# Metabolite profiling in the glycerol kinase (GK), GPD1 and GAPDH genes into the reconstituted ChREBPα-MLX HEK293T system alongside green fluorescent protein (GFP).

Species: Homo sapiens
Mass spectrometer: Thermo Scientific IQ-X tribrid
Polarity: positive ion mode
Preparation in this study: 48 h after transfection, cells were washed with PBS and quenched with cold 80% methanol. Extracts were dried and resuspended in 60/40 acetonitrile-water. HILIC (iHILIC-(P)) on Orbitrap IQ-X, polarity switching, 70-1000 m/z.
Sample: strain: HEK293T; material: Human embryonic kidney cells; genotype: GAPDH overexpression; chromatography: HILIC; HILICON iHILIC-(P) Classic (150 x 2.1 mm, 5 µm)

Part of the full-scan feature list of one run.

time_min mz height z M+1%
9.79 98.071 1.6e6 - -
9.79 124.087 1.1e6 1 6
9.79 277.103 1.1e6 1 10
9.79 90.091 9.5e5 - -
9.79 102.128 8.6e5 - -
9.84 263.088 2.2e6 1 11
9.84 705.940 9.8e5 1 4
9.84 617.949 9.6e5 - -
9.84 245.077 9.4e5 1 10
9.84 823.596 8.1e5 - -
9.84 706.370 7.8e5 - -
9.87 613.160 4.4e7 1 26
9.87 307.084 2.3e6 2 21
9.87 484.277 1.5e6 - -
9.87 249.072 1.4e6 1 8
9.87 706.227 1.1e6 - -
9.87 706.084 1.0e6 - -
9.87 618.074 8.5e5 - -
9.87 618.200 7.9e5 - -
9.87 617.824 7.1e5 2 55
9.94 243.144 1.5e6 1 4
10.02 256.031 1.7e6 1 14
10.02 230.991 8.0e5 1 6
10.04 122.071 7.3e5 1 6
10.10 98.071 1.4e6 - -
10.15 484.977 2.7e6 1 10
10.15 506.946 1.4e6 1 22
10.15 502.003 1.3e6 1 9
10.15 444.033 1.1e6 1 12
10.23 120.066 7.7e5 - -
10.31 228.100 2.0e7 1 7
10.31 104.107 1.0e7 1 4
10.31 265.112 6.2e6 1 13
10.31 260.197 5.8e6 1 14
10.31 104.071 2.5e6 1 5
10.31 136.062 1.3e6 1 7
10.31 205.155 1.2e6 1 7
10.31 308.091 1.2e6 1 10
10.31 306.076 8.8e5 1 11
10.31 775.212 8.3e5 1 33
